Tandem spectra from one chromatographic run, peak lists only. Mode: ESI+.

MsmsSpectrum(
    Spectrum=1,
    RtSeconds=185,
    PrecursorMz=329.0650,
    mass_to_charge=[318.6923, 144.0777, 221.1387, 318.1933, 155.1080, 232.1333, 183.0083, 209.8129, 133.0858, 188.1070, 166.0860, 173.0828, 211.1264, 307.1691],
    rel_int=[100.0, 85.2, 84.2, 69.4, 63.9, 50.9, 49.1, 49.1, 48.1, 48.1, 45.4, 45.4, 44.4, 44.4]
)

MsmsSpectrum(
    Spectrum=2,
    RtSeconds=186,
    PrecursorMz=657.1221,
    mass_to_charge=[285.1298, 133.0848, 545.4894, 595.0999, 423.0789, 456.2151, 502.7785, 393.1867, 108.0979, 453.0583, 267.1555, 181.0502, 226.0973, 297.2483],
    rel_int=[100.0, 50.4, 49.6, 48.8, 48.0, 45.5, 44.7, 43.9, 43.1, 43.1, 41.5, 39.0, 39.0, 37.4]
)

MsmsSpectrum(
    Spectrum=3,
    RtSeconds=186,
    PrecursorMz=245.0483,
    mass_to_charge=[171.1021, 135.1219, 192.1404, 172.1089, 217.1336, 171.0558, 178.0647, 214.0831, 227.1205, 130.9972, 227.0318, 178.9474, 116.1220, 228.1095],
    rel_int=[100.0, 85.5, 82.6, 81.2, 73.9, 72.5, 68.1, 68.1, 66.7, 63.8, 63.8, 59.4, 56.5, 56.5]
)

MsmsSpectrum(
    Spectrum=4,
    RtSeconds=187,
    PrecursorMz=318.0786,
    mass_to_charge=[168.1095, 259.1125, 147.0460, 194.1537, 200.1300, 103.0925, 223.0555, 167.0326, 220.9682, 167.0739, 301.0688, 316.2293, 223.1328, 199.0954],
    rel_int=[100.0, 86.6, 82.1, 80.6, 80.6, 76.1, 73.1, 71.6, 71.6, 70.2, 67.2, 67.2, 64.2, 62.7]
)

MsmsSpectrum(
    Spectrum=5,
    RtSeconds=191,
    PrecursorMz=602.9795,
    mass_to_charge=[276.1063, 311.0950, 137.0649, 372.0980, 344.1091, 328.1992, 239.0329, 455.6670, 545.2198, 511.1706, 167.0765, 265.1019, 399.1271, 182.0543],
    rel_int=[100.0, 91.0, 89.1, 89.1, 85.5, 81.8, 80.0, 80.0, 78.2, 74.5, 72.7, 72.7, 72.7, 70.9]
)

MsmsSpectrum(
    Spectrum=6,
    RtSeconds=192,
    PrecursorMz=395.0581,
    mass_to_charge=[393.1893, 223.0557, 348.8839, 327.1980, 209.1161, 363.0488, 391.3260, 310.1202, 187.1561, 231.1613, 352.2148, 135.1197, 221.8122, 376.2632],
    rel_int=[100.0, 41.5, 41.5, 35.8, 34.0, 32.7, 32.1, 30.8, 30.2, 28.9, 27.7, 25.8, 25.8, 25.2]
)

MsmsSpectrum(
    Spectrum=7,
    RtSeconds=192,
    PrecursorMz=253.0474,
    mass_to_charge=[207.1381, 251.1185, 208.0814, 159.0223, 153.0224, 169.9672, 206.0912, 235.1299, 182.2045, 227.0559, 211.1063, 239.1468, 251.0908, 190.0946],
    rel_int=[100.0, 94.2, 92.2, 90.2, 88.3, 88.3, 88.3, 82.4, 80.4, 80.4, 78.5, 78.5, 78.5, 76.5]
)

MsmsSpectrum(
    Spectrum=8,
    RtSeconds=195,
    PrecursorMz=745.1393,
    mass_to_charge=[739.9982, 554.1829, 570.9854, 325.6916, 162.0606, 149.0704, 316.9418, 724.4901, 95.0605, 642.0303, 742.4553, 576.2184, 167.0715, 249.0078],
    rel_int=[100.0, 92.0, 90.4, 88.7, 79.1, 75.8, 71.0, 71.0, 69.4, 69.4, 69.4, 66.1, 64.5, 64.5]
)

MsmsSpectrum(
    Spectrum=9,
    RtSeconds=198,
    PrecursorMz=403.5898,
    mass_to_charge=[395.2243, 393.2524, 396.2358, 384.2313, 395.7258, 384.7309, 217.1016, 166.0889, 396.7458, 401.7650, 106.0861, 232.1260, 188.1099, 267.0916],
    rel_int=[100.0, 64.1, 46.0, 37.5, 31.1, 30.2, 25.0, 23.8, 23.8, 23.8, 22.6, 22.6, 21.8, 20.6]
)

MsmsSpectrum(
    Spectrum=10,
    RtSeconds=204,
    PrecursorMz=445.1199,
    mass_to_charge=[439.2480, 436.7723, 439.7558, 233.0791, 443.1635, 177.1159, 355.2284, 428.2524, 437.2805, 438.2769, 284.1469, 139.9529, 230.1705, 188.9601],
    rel_int=[100.0, 65.5, 46.6, 39.2, 29.3, 19.8, 18.9, 17.8, 15.5, 14.6, 14.4, 14.0, 14.0, 13.3]
)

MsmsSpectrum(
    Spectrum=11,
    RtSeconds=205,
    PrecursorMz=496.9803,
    mass_to_charge=[151.0429, 125.0616, 313.0910, 152.0447, 169.0531, 246.1091, 108.0229, 275.0928, 154.0609, 155.0678, 432.4807, 469.2509, 185.0823, 477.2769],
    rel_int=[100.0, 81.5, 43.3, 33.8, 33.1, 31.8, 31.2, 31.2, 30.6, 30.6, 29.9, 29.3, 28.7, 28.0]
)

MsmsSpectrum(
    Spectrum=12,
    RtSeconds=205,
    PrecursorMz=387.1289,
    mass_to_charge=[205.1314, 187.0148, 145.8184, 264.8299, 281.1561, 309.1617, 206.1381, 211.1301, 341.1230, 98.9727, 220.1001, 291.1670, 384.3281, 267.0727],
    rel_int=[100.0, 19.5, 17.1, 17.1, 17.1, 16.0, 15.7, 15.7, 15.7, 14.3, 14.3, 14.3, 14.3, 13.9]
)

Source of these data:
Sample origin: Homo sapiens
MS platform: maXis
Preparation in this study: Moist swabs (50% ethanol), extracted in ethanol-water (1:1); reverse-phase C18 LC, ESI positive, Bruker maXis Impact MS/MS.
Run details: clinical group: healthy; extract: ethanol-water (1:1); method: electrospray ionization (positive), C18 reverse phase, maXis Impact; material: skin swab
Data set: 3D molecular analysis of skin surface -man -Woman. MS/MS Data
